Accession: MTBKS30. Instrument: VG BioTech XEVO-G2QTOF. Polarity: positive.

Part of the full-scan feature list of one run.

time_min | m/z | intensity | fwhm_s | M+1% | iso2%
4.19 | 129.052 | 3.2e2 | 4 | - | -
4.19 | 450.102 | 2.4e2 | 5 | 40 | -
4.19 | 85.027 | 2.4e2 | 4 | - | -
4.19 | 147.062 | 1.1e2 | 5 | - | -
4.19 | 71.049 | 6.4e1 | 4 | - | -
4.22 | 450.116 | 4.0e2 | 6 | - | -
4.45 | 287.053 | 1.8e2 | 3 | - | -
4.57 | 606.275 | 4.2e3 | 3 | 31 | -
4.57 | 438.195 | 1.2e3 | 3 | - | -
4.62 | 404.188 | 2.5e3 | 5 | - | -
4.62 | 169.085 | 1.4e3 | 6 | - | -
4.62 | 284.174 | 4.2e2 | 4 | - | -
4.62 | 301.162 | 1.8e2 | 5 | - | -
4.62 | 175.109 | 1.3e2 | 6 | - | -
4.62 | 109.064 | 1.1e2 | 4 | - | -
4.62 | 122.029 | 1.0e2 | 4 | - | -
4.62 | 122.022 | 7.7e1 | 5 | - | -
4.62 | 137.095 | 5.0e1 | 6 | - | -
4.63 | 590.278 | 9.4e3 | 3 | - | -
4.63 | 608.290 | 7.0e3 | 3 | 35 | -
4.63 | 572.266 | 1.6e3 | 6 | - | -
4.63 | 171.080 | 1.4e3 | 2 | - | -
4.63 | 123.079 | 3.6e2 | 5 | - | -
4.63 | 125.098 | 2.8e2 | 5 | - | -
4.63 | 153.089 | 6.5e1 | 7 | - | -
4.63 | 199.114 | 5.0e1 | 9 | - | -
4.65 | 261.126 | 1.1e2 | 5 | - | -
4.78 | 173.129 | 1.4e2 | 4 | - | -
4.79 | 459.310 | 1.2e2 | 6 | - | -
4.86 | 123.082 | 1.3e2 | 7 | - | -
4.87 | 211.169 | 2.9e3 | 3 | 20 | -
4.87 | 135.116 | 1.1e3 | 7 | 11 | -
4.87 | 121.099 | 1.2e2 | 7 | - | -
4.87 | 151.109 | 9.8e1 | 3 | - | -
4.89 | 459.222 | 1.1e3 | 3 | - | -
4.89 | 175.147 | 1.0e3 | 5 | - | -
4.89 | 109.099 | 4.6e2 | 3 | - | -
4.89 | 133.097 | 1.5e2 | 3 | - | -
4.90 | 171.121 | 2.9e1 | 8 | - | -
5.09 | 737.336 | 8.5e2 | 5 | - | -
5.25 | 122.026 | 1.2e3 | 3 | - | -
5.25 | 266.161 | 9.3e1 | 4 | - | -
5.26 | 469.265 | 1.9e1 | 7 | - | -
5.37 | 125.060 | 1.2e2 | 8 | - | -
5.37 | 107.086 | 1.1e2 | 11 | - | -
5.38 | 169.085 | 1.5e3 | 13 | 10 | -
5.38 | 583.220 | 9.7e2 | 13 | 37 | -
5.38 | 123.080 | 2.7e2 | 8 | - | -
5.38 | 125.095 | 2.0e2 | 12 | - | -
5.38 | 279.138 | 9.0e1 | 6 | - | -
5.38 | 269.152 | 5.7e1 | 4 | - | -
5.40 | 449.233 | 3.6e2 | 7 | - | -
5.41 | 504.262 | 9.4e1 | 10 | - | -
5.41 | 299.168 | 7.9e1 | 6 | - | -
5.42 | 467.247 | 1.6e2 | 11 | - | -
5.42 | 547.194 | 1.1e2 | 10 | - | -
5.42 | 365.220 | 6.1e1 | 4 | - | -
5.44 | 237.122 | 4.3e1 | 7 | - | -
5.45 | 125.057 | 1.1e2 | 8 | - | -
5.47 | 485.249 | 5.1e2 | 13 | - | -
5.47 | 170.091 | 1.5e2 | 7 | - | -
5.47 | 547.205 | 1.1e2 | 6 | - | -
5.47 | 153.087 | 8.7e1 | 6 | - | -
5.47 | 235.117 | 2.7e1 | 8 | - | -
5.50 | 431.217 | 1.4e2 | 9 | - | -
5.50 | 450.242 | 9.7e1 | 7 | - | -
5.51 | 585.224 | 1.0e2 | 7 | - | -
5.53 | 125.098 | 1.2e2 | 7 | - | -
5.54 | 565.205 | 6.8e1 | 7 | - | -
5.72 | 157.104 | 7.5e1 | 8 | - | -
5.78 | 95.084 | 6.9e1 | 7 | - | -
5.78 | 147.113 | 2.2e1 | 8 | - | -
5.79 | 169.086 | 2.4e3 | 8 | - | -
5.79 | 567.226 | 2.2e3 | 7 | - | -
5.79 | 151.074 | 1.2e2 | 3 | - | -
5.81 | 123.080 | 3.4e2 | 8 | - | -
5.81 | 415.222 | 1.0e2 | 4 | - | -
5.81 | 171.085 | 5.7e1 | 4 | - | -
5.81 | 387.248 | 4.5e1 | 6 | - | -
5.82 | 125.093 | 2.6e2 | 7 | - | -
5.82 | 381.132 | 1.5e2 | 7 | - | -
5.82 | 185.134 | 4.5e1 | 13 | - | -
5.83 | 531.205 | 2.7e2 | 7 | 29 | -
5.83 | 153.091 | 1.1e2 | 7 | - | -
5.85 | 170.086 | 1.3e2 | 12 | - | -
5.88 | 433.246 | 1.1e2 | 7 | - | -
5.88 | 263.141 | 9.9e1 | 5 | - | -
5.89 | 568.225 | 4.7e2 | 4 | - | -
5.90 | 125.097 | 1.5e2 | 7 | - | -
5.90 | 381.144 | 1.1e2 | 5 | - | -
5.91 | 125.057 | 3.8e1 | 3 | - | -
5.94 | 107.086 | 3.5e1 | 3 | - | -
5.97 | 169.083 | 2.8e2 | 1 | - | -
6.03 | 123.079 | 8.9e1 | 6 | - | -
6.03 | 169.086 | 3.7e2 | 3 | - | -
6.05 | 485.258 | 2.3e2 | 3 | - | -
6.24 | 123.078 | 1.2e2 | 5 | - | -
6.25 | 169.086 | 8.5e1 | 4 | - | -
6.30 | 405.284 | 9.6e1 | 1 | - | -
6.31 | 251.185 | 7.8e1 | 1 | - | -
6.31 | 424.287 | 6.1e1 | 1 | - | -
6.32 | 256.211 | 5.7e1 | 1 | - | -
6.48 | 441.297 | 9.8e1 | 2 | - | -
6.48 | 157.098 | 4.9e1 | 2 | - | -
6.69 | 131.088 | 9.8e1 | 5 | - | -
6.72 | 423.288 | 1.3e3 | 4 | - | -
6.72 | 169.086 | 6.2e2 | 5 | - | -
6.72 | 255.210 | 3.8e2 | 4 | - | -
6.72 | 405.281 | 3.5e2 | 4 | - | -
6.72 | 123.081 | 2.5e2 | 6 | - | -
6.72 | 125.094 | 1.0e2 | 4 | - | -
6.72 | 159.117 | 6.9e1 | 6 | - | -
6.75 | 157.101 | 5.8e1 | 6 | - | -
6.88 | 415.234 | 4.6e2 | 4 | 34 | -
6.88 | 237.132 | 1.3e2 | 3 | - | -
6.88 | 291.173 | 7.0e1 | 4 | - | -
6.89 | 973.530 | 9.8e3 | 4 | 42 | 18
6.89 | 469.258 | 6.7e3 | 4 | 31 | 4
6.89 | 283.169 | 4.3e3 | 4 | - | -
6.89 | 169.087 | 2.6e3 | 4 | 12 | 2
6.89 | 433.244 | 1.7e3 | 4 | - | -
6.89 | 451.249 | 1.2e3 | 5 | 21 | 9
6.89 | 301.182 | 1.1e3 | 4 | - | -
6.89 | 415.221 | 5.4e2 | 4 | - | -
6.89 | 937.501 | 4.8e2 | 4 | - | -
6.89 | 263.144 | 3.2e2 | 4 | - | -
6.89 | 281.160 | 2.1e2 | 4 | - | -
6.89 | 955.518 | 1.7e2 | 4 | - | -
6.89 | 452.239 | 1.6e2 | 3 | - | -
6.91 | 919.507 | 1.1e2 | 4 | - | -
6.91 | 901.510 | 7.7e1 | 6 | - | -
7.14 | 123.084 | 7.3e1 | 3 | - | -
7.22 | 433.235 | 3.7e2 | 4 | - | -
7.22 | 263.148 | 3.7e1 | 5 | - | -
7.25 | 415.231 | 6.5e1 | 4 | - | -
7.39 | 293.195 | 6.1e1 | 4 | - | -
7.41 | 435.255 | 3.6e2 | 4 | - | -
7.42 | 211.114 | 6.3e1 | 5 | - | -
7.56 | 265.160 | 6.1e1 | 1 | - | -
7.59 | 498.291 | 5.3e1 | 3 | - | -
7.60 | 265.156 | 2.6e1 | 2 | - | -
7.78 | 433.236 | 5.5e1 | 3 | - | -
7.79 | 451.242 | 1.4e2 | 1 | - | -
8.12 | 450.234 | 8.9e1 | 4 | - | -
8.12 | 413.202 | 3.9e1 | 3 | - | -
8.12 | 449.237 | 3.3e2 | 1 | - | -
10.79 | 606.239 | 2.6e2 | 2 | - | -
10.79 | 609.294 | 4.6e1 | 2 | - | -
10.80 | 609.252 | 2.1e2 | 1 | - | -
10.80 | 547.238 | 1.9e2 | 3 | - | -
10.80 | 519.218 | 3.7e1 | 2 | - | -
10.80 | 519.251 | 1.4e2 | 2 | - | -
10.81 | 607.257 | 2.1e3 | 4 | 36 | -
10.81 | 579.261 | 1.0e2 | 2 | - | -
10.81 | 610.268 | 6.0e1 | 1 | - | -
10.81 | 520.246 | 5.7e1 | 1 | - | -
10.81 | 547.229 | 2.3e2 | 1 | 41 | -
10.81 | 419.218 | 3.8e1 | 1 | - | -
10.82 | 606.254 | 3.9e2 | 2 | - | -
10.82 | 519.245 | 1.0e2 | 3 | - | -
10.83 | 609.268 | 1.6e2 | 3 | - | -
10.84 | 547.222 | 2.3e2 | 1 | - | -
10.84 | 608.274 | 3.0e2 | 1 | - | -
10.86 | 606.271 | 7.6e1 | 3 | - | -
10.93 | 109.100 | 3.9e1 | 4 | - | -
11.09 | 474.205 | 2.0e2 | 6 | - | -
11.09 | 624.282 | 3.4e2 | 4 | - | -
11.09 | 475.219 | 3.4e2 | 3 | - | -
11.11 | 621.270 | 1.9e4 | 4 | 42 | -
11.11 | 562.254 | 1.0e3 | 4 | - | -
11.11 | 419.223 | 1.6e2 | 6 | - | -
11.11 | 446.216 | 2.0e2 | 6 | - | -
11.17 | 592.263 | 9.0e2 | 2 | - | -
11.17 | 473.228 | 1.5e2 | 9 | - | -
11.17 | 575.265 | 7.1e1 | 4 | - | -
11.17 | 445.193 | 6.6e1 | 8 | - | -
11.17 | 532.241 | 3.9e1 | 7 | - | -
11.19 | 593.274 | 3.2e4 | 4 | 43 | 10
11.19 | 533.252 | 4.5e3 | 4 | 39 | 6
11.19 | 461.230 | 1.2e3 | 2 | - | -
11.19 | 460.220 | 9.3e2 | 3 | - | -
11.19 | 592.247 | 4.5e2 | 5 | - | -
11.19 | 505.233 | 2.6e2 | 4 | - | -
11.19 | 459.222 | 2.5e2 | 3 | - | -
11.19 | 431.182 | 1.8e2 | 2 | - | -
11.19 | 433.237 | 1.3e2 | 4 | - | -
11.19 | 489.262 | 1.1e2 | 3 | - | -
11.19 | 565.260 | 1.1e2 | 3 | - | -
11.19 | 565.283 | 1.0e2 | 7 | - | -
11.19 | 564.226 | 9.9e1 | 3 | - | -
11.20 | 459.215 | 3.4e2 | 7 | - | -
11.20 | 506.212 | 1.4e2 | 2 | - | -
11.20 | 434.246 | 1.2e2 | 3 | - | -
11.20 | 445.209 | 6.2e1 | 6 | - | -
11.22 | 592.272 | 5.4e2 | 4 | - | -
11.22 | 462.240 | 1.4e2 | 4 | - | -
11.23 | 461.250 | 9.4e1 | 5 | - | -
11.24 | 446.200 | 7.6e1 | 5 | - | -
11.29 | 460.229 | 7.6e1 | 2 | - | -
11.33 | 623.288 | 4.9e2 | 2 | - | -
11.33 | 605.277 | 5.4e1 | 6 | - | -
11.41 | 607.292 | 3.0e4 | 4 | 43 | 10
11.41 | 547.271 | 4.9e3 | 4 | 36 | 6
11.41 | 461.232 | 6.3e2 | 3 | - | -
11.41 | 606.286 | 6.2e2 | 5 | - | -
11.42 | 606.303 | 1.7e2 | 4 | - | -
11.42 | 575.263 | 1.1e2 | 5 | - | -
11.46 | 549.286 | 1.1e2 | 3 | - | -
11.48 | 461.240 | 1.6e2 | 2 | - | -
11.48 | 610.300 | 1.5e2 | 1 | - | -
11.60 | 106.903 | 1.3e2 | 3 | - | -
11.70 | 108.903 | 8.3e1 | 6 | - | -
11.73 | 147.930 | 1.6e2 | 3 | - | -
11.84 | 149.930 | 1.5e2 | 18 | - | -
11.89 | 338.340 | 8.3e2 | 2 | - | -
11.90 | 338.344 | 8.1e2 | 2 | - | -
11.90 | 109.100 | 5.8e1 | 2 | - | -
11.90 | 83.082 | 4.2e1 | 2 | - | -
11.97 | 108.902 | 1.1e2 | 2 | - | -
12.00 | 147.931 | 1.5e2 | 2 | - | -
12.17 | 108.901 | 6.6e1 | 4 | - | -
12.27 | 108.901 | 3.6e1 | 3 | - | -
12.33 | 149.929 | 2.0e2 | 11 | - | -
12.40 | 147.929 | 1.6e2 | 1 | - | -
12.42 | 108.906 | 1.1e2 | 4 | - | -
12.49 | 149.926 | 5.7e1 | 8 | - | -
12.56 | 147.929 | 1.2e2 | 10 | - | -
12.59 | 108.904 | 6.3e1 | 5 | - | -
12.62 | 147.933 | 2.5e2 | 7 | - | -
12.68 | 149.925 | 1.1e2 | 8 | - | -
12.68 | 106.903 | 3.8e1 | 4 | - | -
12.71 | 147.929 | 1.3e2 | 2 | - | -
13.21 | 97.968 | 6.5e1 | 5 | - | -
13.64 | 97.966 | 6.5e1 | 5 | - | -
13.81 | 97.970 | 5.2e1 | 2 | - | -
14.00 | 97.967 | 4.6e1 | 4 | - | -
14.79 | 97.966 | 3.4e1 | 5 | - | -
